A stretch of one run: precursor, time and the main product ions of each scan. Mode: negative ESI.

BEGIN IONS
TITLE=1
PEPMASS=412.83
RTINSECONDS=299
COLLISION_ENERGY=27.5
368.94 100
END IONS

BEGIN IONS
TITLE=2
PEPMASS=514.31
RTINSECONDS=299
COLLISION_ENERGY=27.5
514.30 100
353.14 9
496.28 8
497.40 4
371.34 3
412.22 2
370.39 2
354.32 2
430.38 2
469.57 2
369.38 2
432.50 2
512.39 1
335.17 1
388.40 1
351.29 1
372.32 1
450.43 1
389.48 1
378.32 1
495.40 1
414.46 1
397.33 1
470.51 1
END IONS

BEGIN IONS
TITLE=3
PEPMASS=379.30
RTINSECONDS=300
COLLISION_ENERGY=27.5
335.10 100
322.48 50
265.04 33
118.96 31
343.14 27
237.21 18
348.07 16
304.40 14
361.36 13
236.38 13
261.56 12
293.16 11
360.14 10
319.33 10
291.21 9
324.02 8
209.17 8
235.13 8
142.99 5
END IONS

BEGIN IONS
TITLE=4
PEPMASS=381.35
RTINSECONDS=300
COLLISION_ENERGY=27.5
309.36 100
154.06 54
363.19 48
299.16 23
327.19 20
236.22 17
162.95 10
155.10 9
254.07 7
348.17 7
353.24 6
END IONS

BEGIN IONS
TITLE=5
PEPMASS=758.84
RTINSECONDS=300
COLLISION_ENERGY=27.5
379.30 100
281.40 27
739.31 25
380.34 22
355.24 19
476.33 16
327.30 16
733.87 14
356.34 13
741.12 12
577.30 11
671.89 10
627.74 8
725.53 8
740.21 8
442.29 7
255.09 6
328.44 6
726.47 6
515.20 6
381.31 6
567.40 5
532.25 5
333.14 5
451.40 4
679.48 4
742.53 4
487.28 4
358.87 4
246.98 3
743.48 3
715.43 3
357.18 3
713.50 3
716.44 2
351.08 2
END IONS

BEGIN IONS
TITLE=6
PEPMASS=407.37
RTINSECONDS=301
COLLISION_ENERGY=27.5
345.27 100
343.23 72
346.35 23
344.29 20
353.19 15
327.29 13
371.21 11
289.17 10
389.29 7
325.22 6
354.40 5
251.13 5
372.37 3
341.23 3
363.15 2
290.19 2
390.39 2
328.39 2
END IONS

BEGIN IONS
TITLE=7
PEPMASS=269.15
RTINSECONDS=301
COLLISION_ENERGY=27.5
251.20 100
169.04 36
223.17 23
250.54 13
170.93 10
252.17 9
197.09 9
249.21 6
195.16 5
224.22 5
221.21 3
225.21 3
233.12 3
269.30 3
179.09 2
END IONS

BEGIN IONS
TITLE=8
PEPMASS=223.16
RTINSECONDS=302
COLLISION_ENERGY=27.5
141.06 100
96.02 15
124.01 10
205.14 6
194.99 4
98.01 4
223.10 4
179.19 2
END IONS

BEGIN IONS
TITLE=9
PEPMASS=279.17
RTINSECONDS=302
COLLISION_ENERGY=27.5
261.12 100
233.09 94
234.10 7
262.10 7
235.32 4
206.12 2
END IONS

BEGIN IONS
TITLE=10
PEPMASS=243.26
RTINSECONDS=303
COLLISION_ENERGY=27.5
197.16 100
141.09 14
225.16 12
223.14 8
198.13 8
207.15 8
85.04 4
199.17 3
157.16 2
END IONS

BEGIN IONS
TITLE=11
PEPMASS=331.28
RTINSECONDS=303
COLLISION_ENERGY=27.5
313.25 100
314.30 21
331.33 5
END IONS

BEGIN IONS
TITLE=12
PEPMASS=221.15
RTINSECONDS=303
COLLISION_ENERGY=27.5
177.11 100
203.05 11
123.10 6
END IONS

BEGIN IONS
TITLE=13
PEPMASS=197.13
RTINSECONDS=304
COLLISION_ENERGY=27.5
197.08 100
179.05 24
165.04 3
153.15 2
83.04 1
179.95 1
167.08 1
181.89 1
181.01 1
111.12 1
END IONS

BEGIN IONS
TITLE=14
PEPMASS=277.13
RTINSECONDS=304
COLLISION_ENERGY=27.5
233.11 100
205.09 44
END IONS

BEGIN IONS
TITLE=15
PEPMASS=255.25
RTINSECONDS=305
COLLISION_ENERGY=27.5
141.07 100
237.20 31
113.05 24
142.08 5
211.21 4
238.17 4
96.90 4
156.96 3
255.31 3
END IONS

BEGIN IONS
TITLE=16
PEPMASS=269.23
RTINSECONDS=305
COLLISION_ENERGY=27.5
225.11 100
251.21 80
141.03 37
139.02 28
156.95 21
226.21 18
155.12 16
127.13 13
252.25 13
250.40 12
223.14 10
269.29 5
221.44 4
143.07 4
140.05 3
190.28 3
233.16 3
249.29 2
213.21 2
195.11 2
END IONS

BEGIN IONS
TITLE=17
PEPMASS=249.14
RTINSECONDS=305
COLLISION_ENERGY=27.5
205.11 100
206.19 8
END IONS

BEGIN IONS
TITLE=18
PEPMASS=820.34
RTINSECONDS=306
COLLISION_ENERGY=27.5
699.43 100
758.50 51
673.35 29
700.36 17
743.37 16
419.24 4
802.38 3
671.54 3
END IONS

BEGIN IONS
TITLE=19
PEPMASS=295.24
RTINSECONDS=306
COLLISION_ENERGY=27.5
277.21 100
185.04 68
278.20 14
183.10 11
251.19 5
237.17 4
189.01 4
186.09 4
209.15 3
250.17 2
END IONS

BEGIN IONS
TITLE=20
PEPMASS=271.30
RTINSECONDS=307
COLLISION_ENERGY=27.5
253.12 100
225.21 49
254.27 18
226.23 8
141.11 8
113.01 5
269.27 4
155.01 2
126.94 2
271.27 2
139.09 2
END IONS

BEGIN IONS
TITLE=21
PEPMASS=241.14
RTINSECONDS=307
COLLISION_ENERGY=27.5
141.02 100
END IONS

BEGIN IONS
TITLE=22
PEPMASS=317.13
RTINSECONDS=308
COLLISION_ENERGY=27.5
273.05 100
229.25 3
299.21 3
END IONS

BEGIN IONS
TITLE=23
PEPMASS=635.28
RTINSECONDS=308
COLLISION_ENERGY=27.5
407.25 100
481.19 22
408.25 13
543.24 13
463.20 8
306.97 7
245.03 6
482.31 3
226.94 2
END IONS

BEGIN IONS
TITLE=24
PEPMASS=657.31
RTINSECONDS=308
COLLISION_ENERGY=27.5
481.29 100
565.17 52
328.96 51
245.07 28
482.22 23
566.28 11
253.22 10
403.02 7
381.20 4
329.97 3
254.38 2
END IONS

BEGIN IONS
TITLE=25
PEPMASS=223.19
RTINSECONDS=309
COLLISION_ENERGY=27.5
205.06 100
223.16 35
202.99 4
178.18 3
179.19 3
83.03 3
END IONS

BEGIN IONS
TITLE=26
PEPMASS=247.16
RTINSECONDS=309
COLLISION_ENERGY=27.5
203.09 100
149.05 9
229.10 3
END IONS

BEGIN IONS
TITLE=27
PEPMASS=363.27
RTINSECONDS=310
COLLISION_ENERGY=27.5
319.18 100
345.01 65
327.35 34
278.40 31
288.25 21
250.27 21
360.33 19
262.94 18
236.13 15
344.07 14
233.18 13
301.19 12
288.92 11
330.31 11
346.47 10
321.83 9
127.14 8
243.13 8
252.30 8
143.19 7
335.98 7
179.68 7
270.28 6
328.32 6
188.69 5
167.05 5
211.04 4
315.26 4
338.75 4
155.09 3
END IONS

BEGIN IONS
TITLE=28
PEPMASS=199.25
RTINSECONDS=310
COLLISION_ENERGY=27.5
199.12 100
END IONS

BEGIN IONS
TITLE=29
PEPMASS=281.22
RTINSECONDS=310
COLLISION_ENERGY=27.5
281.21 100
206.85 73
263.28 65
163.09 54
264.14 11
237.17 10
262.63 8
245.26 6
247.04 6
222.04 5
225.10 5
182.07 4
217.79 4
99.07 3
235.95 3
179.08 3
246.20 3
111.08 2
253.23 2
248.13 2
188.96 2
238.85 1
189.94 1
END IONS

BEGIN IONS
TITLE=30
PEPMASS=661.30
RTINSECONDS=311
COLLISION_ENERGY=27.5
433.21 100
507.30 22
434.24 20
569.15 10
489.26 9
245.04 7
307.02 7
508.27 5
570.24 2
279.21 2
490.41 2
END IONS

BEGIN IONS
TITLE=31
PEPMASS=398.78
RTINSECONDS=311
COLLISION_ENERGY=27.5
370.14 100
354.18 55
355.32 48
381.31 10
342.31 10
335.33 9
291.10 8
371.17 8
380.22 8
356.24 6
327.25 6
273.06 5
288.11 5
336.45 4
281.36 4
379.13 4
343.88 4
343.11 4
326.24 3
END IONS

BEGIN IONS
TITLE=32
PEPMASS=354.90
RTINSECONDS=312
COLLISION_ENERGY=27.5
297.15 100
337.29 91
327.40 88
310.38 54
311.27 54
326.76 53
336.25 38
198.94 32
298.31 31
322.86 27
312.19 27
230.18 26
338.36 22
353.16 21
339.40 20
213.03 20
308.81 20
294.99 18
313.15 17
319.41 15
281.18 14
265.40 13
231.18 12
254.23 11
229.08 11
283.50 10
262.07 10
307.19 10
287.93 10
267.28 9
325.23 9
268.29 9
299.17 8
123.96 8
214.09 8
286.35 7
END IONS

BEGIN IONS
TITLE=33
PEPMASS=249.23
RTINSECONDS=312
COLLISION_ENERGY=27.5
205.10 100
231.08 20
151.10 6
229.13 2
232.21 2
END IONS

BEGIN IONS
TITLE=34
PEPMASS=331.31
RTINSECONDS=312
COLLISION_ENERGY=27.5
313.33 100
314.22 24
331.33 4
END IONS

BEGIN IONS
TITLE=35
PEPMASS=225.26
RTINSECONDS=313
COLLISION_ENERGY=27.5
225.08 100
207.09 5
208.20 1
END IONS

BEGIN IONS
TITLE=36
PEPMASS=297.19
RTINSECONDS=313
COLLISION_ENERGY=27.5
182.95 100
297.11 15
253.18 14
184.00 12
198.08 5
233.21 4
197.04 3
211.93 3
170.10 3
226.03 3
279.23 3
139.06 3
254.20 3
155.11 3
240.14 2
225.00 2
END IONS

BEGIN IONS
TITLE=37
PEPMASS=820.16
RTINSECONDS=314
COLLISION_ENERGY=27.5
699.46 100
758.43 56
673.48 21
743.33 20
700.38 18
671.56 16
672.67 8
697.53 3
419.25 3
756.83 3
670.58 2
END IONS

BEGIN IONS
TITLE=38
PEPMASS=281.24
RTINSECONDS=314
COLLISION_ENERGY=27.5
281.26 100
263.33 63
262.58 20
237.35 12
264.18 11
206.98 3
245.36 3
124.96 2
223.57 2
END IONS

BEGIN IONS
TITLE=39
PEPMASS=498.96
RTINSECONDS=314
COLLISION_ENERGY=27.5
249.12 100
425.59 41
426.48 35
481.39 26
454.57 22
225.22 22
455.36 17
467.31 16
437.40 15
480.70 15
424.90 15
479.62 15
498.59 12
468.68 10
427.44 10
440.87 9
379.15 9
442.69 8
453.81 8
456.33 8
266.93 7
243.19 6
463.44 6
276.03 5
283.41 5
360.07 5
471.75 4
418.27 4
277.12 4
221.17 4
355.29 4
279.24 4
235.01 4
413.51 4
361.30 4
435.55 4
END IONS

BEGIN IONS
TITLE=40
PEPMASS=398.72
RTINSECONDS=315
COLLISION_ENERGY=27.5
355.24 100
371.35 96
354.29 53
327.23 47
370.30 34
340.27 30
339.21 21
381.40 20
285.05 17
257.34 16
281.27 16
343.25 16
380.05 15
367.21 14
353.46 11
335.48 9
396.57 8
341.30 8
368.15 6
331.31 6
324.14 6
299.01 6
283.28 5
365.48 4
313.44 4
322.97 4
342.35 4
287.64 4
297.25 3
286.39 3
314.30 3
245.20 3
398.44 3
268.94 3
270.34 3
382.28 2
END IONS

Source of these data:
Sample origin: Rattus norvegicus
Acquired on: Thermo Q Exactive Orbitrap
Run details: method: negative mode, reversed phase C18-PFP; material: brain tissue; chromatography: Reversed phase; ACE Excel 2 C18-PFP (100 x 2.1mm, 2um)
Title: Cocaine administration and withdrawal
